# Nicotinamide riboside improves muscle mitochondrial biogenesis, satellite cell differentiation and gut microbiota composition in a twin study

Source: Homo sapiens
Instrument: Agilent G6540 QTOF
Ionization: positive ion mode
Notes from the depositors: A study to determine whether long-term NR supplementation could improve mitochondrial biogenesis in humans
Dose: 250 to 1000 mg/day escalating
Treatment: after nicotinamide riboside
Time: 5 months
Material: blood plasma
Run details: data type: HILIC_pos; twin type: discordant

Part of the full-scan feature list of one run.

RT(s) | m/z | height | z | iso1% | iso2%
119 | 780.558 | 4.0e2 | - | - | -
120 | 235.120 | 7.3e2 | - | - | -
120 | 325.201 | 5.3e2 | - | - | -
120 | 508.340 | 3.9e2 | - | - | -
120 | 1027.579 | 9.0e2 | 1 | 66 | -
120 | 226.180 | 7.4e2 | - | - | -
120 | 716.549 | 3.8e2 | - | - | -
121 | 1003.577 | 8.9e2 | 1 | 57 | -
121 | 540.249 | 7.7e2 | 1 | 34 | -
121 | 546.256 | 7.6e2 | 1 | 35 | -
121 | 601.267 | 7.4e2 | - | - | -
121 | 174.123 | 6.0e2 | - | - | -
121 | 304.211 | 4.8e2 | - | - | -
121 | 111.055 | 4.5e2 | - | - | -
122 | 337.142 | 9.3e2 | - | - | -
122 | 365.343 | 5.8e2 | - | - | -
122 | 333.302 | 5.6e2 | - | - | -
122 | 377.326 | 1.2e3 | - | - | -
123 | 534.316 | 2.0e3 | 1 | 27 | -
123 | 272.233 | 6.5e2 | - | - | -
123 | 422.347 | 5.1e2 | - | - | -
123 | 197.129 | 4.1e2 | - | - | -
123 | 354.341 | 4.0e2 | - | - | -
123 | 170.127 | 3.9e2 | - | - | -
123 | 369.347 | 4.6e2 | - | - | -
124 | 386.122 | 7.3e2 | - | - | -
124 | 538.538 | 5.6e2 | - | - | -
124 | 257.223 | 5.6e2 | - | - | -
124 | 139.051 | 4.2e2 | - | - | -
125 | 180.102 | 1.1e3 | - | - | -
125 | 227.170 | 9.9e2 | - | - | -
125 | 200.091 | 6.2e2 | - | - | -
125 | 159.149 | 5.6e2 | - | - | -
125 | 162.127 | 5.4e2 | - | - | -
125 | 364.305 | 5.1e2 | - | - | -
125 | 520.280 | 4.5e2 | - | - | -
125 | 303.075 | 1.9e3 | - | - | -
125 | 239.147 | 6.2e2 | - | - | -
125 | 959.607 | 5.8e2 | - | - | -
125 | 541.454 | 4.4e2 | - | - | -
125 | 251.158 | 3.9e2 | - | - | -
126 | 522.258 | 1.4e3 | 1 | 35 | -
126 | 130.050 | 1.1e3 | - | - | -
126 | 301.141 | 9.1e2 | - | - | -
126 | 112.050 | 9.0e2 | - | - | -
126 | 518.265 | 8.0e2 | - | - | -
126 | 322.286 | 6.1e2 | - | - | -
126 | 242.223 | 4.9e2 | - | - | -
126 | 223.215 | 4.6e2 | - | - | -
126 | 185.163 | 4.3e2 | - | - | -
126 | 195.187 | 4.1e2 | - | - | -
126 | 409.371 | 8.1e2 | - | - | -
126 | 312.157 | 7.3e2 | - | - | -
126 | 210.161 | 5.7e2 | - | - | -
126 | 347.315 | 4.9e2 | - | - | -
126 | 277.199 | 4.0e2 | - | - | -
127 | 122.081 | 1.2e3 | - | - | -
127 | 229.198 | 7.4e2 | - | - | -
127 | 208.169 | 4.9e2 | - | - | -
127 | 213.145 | 4.7e2 | - | - | -
127 | 288.226 | 4.1e2 | - | - | -
127 | 601.475 | 3.8e2 | - | - | -
128 | 308.294 | 1.7e3 | - | - | -
128 | 227.175 | 1.3e3 | - | - | -
128 | 126.066 | 1.2e3 | - | - | -
128 | 226.181 | 8.5e2 | - | - | -
128 | 710.206 | 4.9e2 | - | - | -
128 | 336.317 | 9.2e2 | - | - | -
128 | 498.349 | 6.7e2 | - | - | -
128 | 656.311 | 6.3e2 | - | - | -
128 | 199.131 | 5.3e2 | - | - | -
128 | 196.144 | 4.4e2 | - | - | -
129 | 359.124 | 8.5e2 | - | - | -
129 | 195.149 | 5.6e2 | - | - | -
129 | 198.158 | 5.4e2 | - | - | -
129 | 977.562 | 1.4e3 | 1 | 53 | 32
129 | 166.073 | 7.8e2 | - | - | -
129 | 999.539 | 5.3e2 | - | - | -
129 | 193.143 | 5.1e2 | - | - | -
129 | 300.205 | 4.8e2 | - | - | -
129 | 577.208 | 4.5e2 | - | - | -
129 | 174.124 | 4.4e2 | - | - | -
129 | 358.187 | 4.2e2 | - | - | -
129 | 538.534 | 3.8e2 | - | - | -
130 | 350.326 | 2.2e3 | - | - | -
130 | 516.249 | 1.6e3 | - | - | -
130 | 262.254 | 7.1e2 | - | - | -
130 | 567.180 | 7.0e2 | - | - | -
130 | 472.375 | 4.1e2 | - | - | -
131 | 697.340 | 1.7e3 | 1 | 38 | -
131 | 337.271 | 7.9e2 | - | - | -
131 | 385.350 | 5.4e2 | - | - | -
131 | 498.321 | 4.7e2 | - | - | -
131 | 466.329 | 4.1e2 | - | - | -
131 | 931.580 | 6.7e2 | - | - | -
131 | 285.301 | 5.9e2 | - | - | -
131 | 213.196 | 5.3e2 | - | - | -
131 | 806.564 | 4.2e2 | - | - | -
132 | 131.162 | 6.8e2 | - | - | -
133 | 245.187 | 2.3e3 | - | - | -
133 | 498.256 | 9.8e2 | - | - | -
133 | 708.503 | 6.5e2 | - | - | -
133 | 528.436 | 5.7e2 | - | - | -
133 | 251.154 | 4.8e2 | - | - | -
133 | 224.128 | 4.8e2 | - | - | -
133 | 484.380 | 4.3e2 | - | - | -
133 | 313.271 | 4.2e2 | - | - | -
133 | 111.091 | 4.1e2 | - | - | -
133 | 154.097 | 4.0e2 | - | - | -
133 | 172.133 | 4.0e2 | - | - | -
133 | 318.181 | 8.2e2 | - | - | -
133 | 333.300 | 7.2e2 | - | - | -
134 | 122.096 | 1.1e3 | - | - | -
134 | 168.123 | 6.6e2 | - | - | -
134 | 663.454 | 2.1e3 | 1 | 59 | -
134 | 408.173 | 4.1e2 | - | - | -
135 | 242.222 | 6.4e2 | - | - | -
135 | 159.066 | 4.6e2 | - | - | -
135 | 340.355 | 4.5e2 | - | - | -
136 | 271.092 | 1.4e3 | - | - | -
136 | 484.407 | 4.4e2 | - | - | -
136 | 155.082 | 3.9e2 | - | - | -
136 | 452.278 | 1.7e3 | 1 | 36 | -
136 | 680.338 | 6.9e2 | - | - | -
136 | 378.328 | 6.4e2 | - | - | -
136 | 386.124 | 6.0e2 | - | - | -
136 | 672.526 | 5.6e2 | - | - | -
136 | 193.141 | 4.6e2 | - | - | -
137 | 90.091 | 1.2e3 | - | - | -
137 | 365.344 | 5.2e2 | - | - | -
137 | 181.170 | 4.7e2 | - | - | -
137 | 628.500 | 7.7e2 | 1 | 43 | -
137 | 158.964 | 5.1e2 | - | - | -
138 | 296.149 | 9.9e2 | - | - | -
138 | 425.367 | 9.0e2 | - | - | -
138 | 309.297 | 7.2e2 | - | - | -
138 | 299.140 | 6.5e2 | - | - | -
138 | 521.339 | 4.8e2 | - | - | -
138 | 133.076 | 3.8e2 | - | - | -
139 | 239.149 | 9.2e2 | - | - | -
139 | 109.076 | 5.6e2 | - | - | -
139 | 229.200 | 5.4e2 | - | - | -
139 | 319.283 | 4.8e2 | - | - | -
139 | 302.197 | 4.5e2 | - | - | -
139 | 369.344 | 4.4e2 | - | - | -
139 | 498.400 | 4.3e2 | - | - | -
139 | 151.096 | 2.3e3 | - | - | -
139 | 382.379 | 7.7e2 | - | - | -
139 | 312.156 | 6.0e2 | - | - | -
139 | 89.060 | 3.9e2 | - | - | -
140 | 466.297 | 9.6e2 | - | - | -
140 | 428.383 | 6.0e2 | - | - | -
140 | 396.357 | 5.9e2 | - | - | -
140 | 195.185 | 5.6e2 | - | - | -
140 | 200.164 | 4.2e2 | - | - | -
140 | 454.377 | 4.0e2 | - | - | -
140 | 227.174 | 1.3e3 | - | - | -
140 | 210.161 | 6.3e2 | - | - | -
140 | 372.279 | 3.9e2 | - | - | -
141 | 484.306 | 8.0e2 | - | - | -
141 | 364.307 | 5.4e2 | - | - | -
141 | 782.569 | 5.1e2 | - | - | -
141 | 601.470 | 4.5e2 | - | - | -
142 | 203.063 | 6.3e2 | - | - | -
142 | 659.516 | 4.5e2 | - | - | -
142 | 538.538 | 4.1e2 | - | - | -
143 | 250.145 | 1.9e3 | - | - | -
143 | 171.149 | 5.3e2 | - | - | -
143 | 521.338 | 4.0e2 | - | - | -
143 | 498.411 | 3.8e2 | - | - | -
144 | 521.272 | 1.0e3 | 1 | 41 | -
144 | 251.152 | 6.6e2 | - | - | -
144 | 195.148 | 4.7e2 | - | - | -
144 | 356.076 | 4.5e2 | - | - | -
144 | 153.138 | 4.3e2 | - | - | -
144 | 250.178 | 4.2e2 | - | - | -
145 | 675.677 | 4.7e2 | - | - | -
145 | 408.329 | 4.2e2 | - | - | -
145 | 203.062 | 4.0e2 | - | - | -
145 | 760.586 | 4.4e2 | - | - | -
145 | 119.089 | 4.4e2 | - | - | -
145 | 372.272 | 4.0e2 | - | - | -
145 | 300.202 | 3.9e2 | - | - | -
145 | 354.335 | 3.8e2 | - | - | -
146 | 537.536 | 1.1e3 | - | - | -
146 | 330.099 | 5.5e2 | - | - | -
147 | 285.296 | 6.8e2 | - | - | -
147 | 309.296 | 5.8e2 | - | - | -
147 | 156.112 | 4.1e2 | - | - | -
147 | 440.380 | 3.8e2 | - | - | -
147 | 391.287 | 7.2e2 | - | - | -
147 | 523.288 | 6.0e2 | - | - | -
147 | 388.259 | 5.0e2 | - | - | -
148 | 326.146 | 6.5e2 | - | - | -
148 | 181.133 | 6.1e2 | - | - | -
148 | 265.116 | 4.5e2 | - | - | -
148 | 251.157 | 6.0e2 | - | - | -
148 | 272.233 | 4.9e2 | - | - | -
148 | 136.050 | 4.9e2 | - | - | -
149 | 381.341 | 6.0e2 | - | - | -
149 | 524.371 | 5.5e2 | - | - | -
149 | 280.237 | 3.9e2 | - | - | -
150 | 243.287 | 7.1e2 | - | - | -
150 | 812.543 | 5.4e2 | - | - | -
150 | 377.326 | 1.3e3 | - | - | -
150 | 541.450 | 6.5e2 | - | - | -
150 | 208.168 | 4.3e2 | - | - | -
150 | 422.348 | 4.0e2 | - | - | -
151 | 448.307 | 4.1e2 | - | - | -
151 | 158.117 | 9.0e2 | - | - | -
151 | 378.323 | 6.1e2 | - | - | -
152 | 391.284 | 6.3e2 | - | - | -
152 | 195.187 | 5.7e2 | - | - | -
152 | 347.315 | 5.6e2 | - | - | -
152 | 440.378 | 4.6e2 | - | - | -
152 | 300.205 | 4.1e2 | - | - | -
153 | 206.190 | 5.7e2 | - | - | -
153 | 786.603 | 5.0e2 | - | - | -
153 | 319.285 | 4.8e2 | - | - | -
153 | 229.202 | 3.8e2 | - | - | -
153 | 260.151 | 1.8e3 | - | - | -
153 | 161.137 | 5.8e2 | - | - | -
153 | 213.197 | 4.6e2 | - | - | -
154 | 114.127 | 7.1e2 | - | - | -
154 | 131.163 | 4.3e2 | - | - | -
155 | 195.123 | 1.8e3 | - | - | -
155 | 279.170 | 1.2e3 | - | - | -
155 | 707.492 | 9.6e2 | - | - | -
155 | 382.381 | 6.0e2 | - | - | -
155 | 243.207 | 5.9e2 | - | - | -
155 | 142.097 | 5.7e2 | - | - | -
155 | 155.118 | 5.3e2 | - | - | -
155 | 223.217 | 4.9e2 | - | - | -
155 | 266.172 | 4.5e2 | - | - | -
155 | 259.014 | 1.1e3 | - | - | -
155 | 453.397 | 1.1e3 | - | - | -
155 | 126.110 | 4.6e2 | - | - | -
155 | 181.169 | 4.5e2 | - | - | -
155 | 141.102 | 4.3e2 | - | - | -
155 | 406.332 | 4.3e2 | - | - | -
155 | 457.161 | 4.1e2 | - | - | -
155 | 300.040 | 3.8e2 | - | - | -
156 | 64.016 | 2.0e3 | - | - | -
156 | 139.123 | 1.5e3 | - | - | -
156 | 242.223 | 5.9e2 | - | - | -
156 | 330.096 | 5.8e2 | - | - | -
156 | 288.229 | 5.2e2 | - | - | -
156 | 200.164 | 4.5e2 | - | - | -
156 | 309.300 | 4.0e2 | - | - | -
156 | 688.516 | 3.8e2 | - | - | -
156 | 190.050 | 1.8e3 | - | - | -
156 | 302.197 | 1.5e3 | - | - | -
156 | 359.124 | 1.0e3 | - | - | -
156 | 364.141 | 6.7e2 | - | - | -
156 | 378.328 | 6.4e2 | - | - | -
156 | 358.093 | 6.0e2 | - | - | -
156 | 256.177 | 4.8e2 | - | - | -
156 | 760.583 | 4.8e2 | 1 | 60 | -
156 | 162.128 | 4.5e2 | - | - | -
156 | 240.193 | 4.3e2 | - | - | -
156 | 288.090 | 4.2e2 | - | - | -
157 | 174.998 | 9.1e2 | - | - | -
157 | 172.134 | 8.4e2 | - | - | -
157 | 199.128 | 7.4e2 | - | - | -
157 | 386.124 | 7.0e2 | - | - | -
157 | 659.511 | 4.7e2 | - | - | -
157 | 538.538 | 4.3e2 | - | - | -
158 | 428.383 | 7.5e2 | - | - | -
158 | 322.288 | 6.3e2 | - | - | -
158 | 288.085 | 4.4e2 | - | - | -
158 | 351.329 | 6.3e2 | - | - | -
159 | 234.095 | 4.1e2 | - | - | -
159 | 290.286 | 3.9e2 | - | - | -
159 | 209.102 | 1.2e3 | - | - | -
159 | 226.130 | 6.5e2 | - | - | -
159 | 234.222 | 5.9e2 | - | - | -
159 | 679.506 | 5.1e2 | - | - | -
159 | 372.273 | 4.8e2 | - | - | -
160 | 276.192 | 1.1e3 | - | - | -
160 | 299.140 | 6.7e2 | - | - | -
160 | 114.054 | 6.6e2 | - | - | -
160 | 274.016 | 5.2e2 | - | - | -
160 | 251.183 | 5.0e2 | - | - | -
160 | 313.329 | 4.4e2 | - | - | -
161 | 365.345 | 6.9e2 | - | - | -
161 | 229.198 | 5.9e2 | - | - | -
161 | 601.470 | 4.7e2 | - | - | -
161 | 158.963 | 4.6e2 | - | - | -
161 | 231.085 | 8.6e2 | - | - | -
161 | 239.148 | 6.1e2 | - | - | -
161 | 498.402 | 4.6e2 | - | - | -
161 | 222.114 | 3.9e2 | - | - | -
162 | 309.298 | 6.5e2 | - | - | -
162 | 213.145 | 5.5e2 | - | - | -
162 | 408.332 | 5.3e2 | - | - | -
162 | 272.231 | 5.3e2 | - | - | -
162 | 289.294 | 5.2e2 | - | - | -
162 | 358.092 | 6.0e2 | - | - | -
162 | 312.158 | 6.0e2 | - | - | -
162 | 242.225 | 4.5e2 | - | - | -
162 | 396.358 | 4.4e2 | - | - | -
163 | 409.376 | 7.0e2 | - | - | -
163 | 682.359 | 5.2e2 | - | - | -
163 | 243.132 | 4.9e2 | - | - | -
163 | 484.385 | 4.8e2 | - | - | -
164 | 660.376 | 7.5e2 | - | - | -
164 | 378.325 | 6.7e2 | - | - | -
164 | 142.097 | 4.1e2 | - | - | -
164 | 288.227 | 3.8e2 | - | - | -
164 | 111.091 | 5.5e2 | - | - | -
165 | 158.068 | 5.6e2 | - | - | -
166 | 192.102 | 1.1e3 | - | - | -
166 | 269.088 | 7.6e2 | - | - | -
166 | 239.150 | 6.8e2 | - | - | -
166 | 139.050 | 5.1e2 | - | - | -
166 | 665.460 | 4.4e2 | - | - | -
166 | 141.102 | 4.3e2 | - | - | -
166 | 256.174 | 4.3e2 | - | - | -
166 | 212.174 | 4.0e2 | - | - | -
166 | 398.371 | 4.0e2 | - | - | -
166 | 275.161 | 8.6e2 | - | - | -
166 | 391.345 | 5.4e2 | - | - | -
166 | 708.493 | 4.7e2 | - | - | -
167 | 137.046 | 8.8e2 | - | - | -
167 | 318.189 | 8.7e2 | - | - | -
167 | 193.144 | 6.5e2 | - | - | -
167 | 195.149 | 5.7e2 | - | - | -
167 | 122.054 | 8.8e2 | - | - | -
167 | 651.534 | 7.3e2 | 1 | 61 | -
167 | 288.088 | 4.1e2 | - | - | -
168 | 242.222 | 6.3e2 | - | - | -
168 | 156.113 | 5.7e2 | - | - | -
168 | 490.205 | 5.6e2 | - | - | -
168 | 291.072 | 5.4e2 | - | - | -
169 | 297.144 | 7.7e2 | - | - | -
169 | 351.330 | 7.2e2 | - | - | -
169 | 237.233 | 5.7e2 | - | - | -
169 | 933.546 | 4.2e2 | - | - | -
169 | 250.177 | 4.1e2 | - | - | -
169 | 80.947 | 4.0e2 | - | - | -
169 | 468.390 | 2.4e3 | - | - | -
169 | 276.196 | 1.0e3 | - | - | -
169 | 257.223 | 4.8e2 | - | - | -
169 | 522.350 | 4.0e2 | - | - | -
170 | 158.117 | 1.3e3 | - | - | -
170 | 625.518 | 8.2e2 | - | - | -
170 | 931.529 | 4.6e2 | 1 | 67 | -
170 | 356.077 | 4.1e2 | - | - | -
170 | 283.178 | 4.0e2 | - | - | -
170 | 909.547 | 1.6e3 | 1 | 41 | 29
170 | 212.144 | 1.3e3 | - | - | -
170 | 615.487 | 7.0e2 | - | - | -
170 | 160.108 | 6.3e2 | - | - | -
170 | 181.134 | 5.8e2 | - | - | -
170 | 887.563 | 4.6e2 | 1 | 68 | -
170 | 907.533 | 4.5e2 | 1 | 86 | -
171 | 227.173 | 1.2e3 | - | - | -
171 | 167.073 | 8.4e2 | - | - | -
171 | 162.126 | 5.7e2 | - | - | -
171 | 352.321 | 4.6e2 | - | - | -
171 | 222.113 | 4.5e2 | - | - | -
171 | 653.550 | 4.1e2 | - | - | -
172 | 312.326 | 1.1e3 | - | - | -
172 | 226.183 | 8.1e2 | - | - | -
172 | 213.196 | 6.1e2 | - | - | -
172 | 142.097 | 5.1e2 | - | - | -
172 | 710.206 | 4.2e2 | - | - | -
172 | 169.134 | 4.1e2 | - | - | -
172 | 265.118 | 4.0e2 | - | - | -
172 | 282.279 | 7.9e2 | - | - | -
172 | 382.380 | 6.5e2 | - | - | -
172 | 391.339 | 5.2e2 | - | - | -
172 | 185.166 | 4.0e2 | - | - | -
173 | 195.186 | 4.8e2 | - | - | -
173 | 392.341 | 3.9e2 | - | - | -
173 | 192.138 | 1.6e3 | - | - | -
173 | 158.069 | 6.5e2 | - | - | -
173 | 391.284 | 6.2e2 | - | - | -
173 | 172.098 | 6.0e2 | - | - | -
173 | 173.128 | 5.0e2 | - | - | -
173 | 208.170 | 4.7e2 | - | - | -
173 | 396.355 | 4.5e2 | - | - | -
174 | 309.298 | 7.2e2 | - | - | -
174 | 905.519 | 7.1e2 | - | - | -
174 | 251.155 | 4.5e2 | - | - | -
175 | 194.118 | 2.1e3 | - | - | -
175 | 623.504 | 9.4e2 | 1 | 36 | -
175 | 708.500 | 4.4e2 | - | - | -
175 | 410.346 | 4.3e2 | - | - | -
175 | 243.288 | 8.8e2 | - | - | -
175 | 129.102 | 7.9e2 | - | - | -
175 | 358.096 | 5.4e2 | - | - | -
175 | 364.141 | 4.2e2 | - | - | -
176 | 784.583 | 5.1e2 | - | - | -
176 | 223.217 | 4.6e2 | - | - | -
176 | 675.675 | 3.8e2 | - | - | -
177 | 363.311 | 7.7e2 | - | - | -
177 | 145.134 | 7.3e2 | - | - | -
177 | 157.134 | 6.4e2 | - | - | -
177 | 672.524 | 5.5e2 | - | - | -
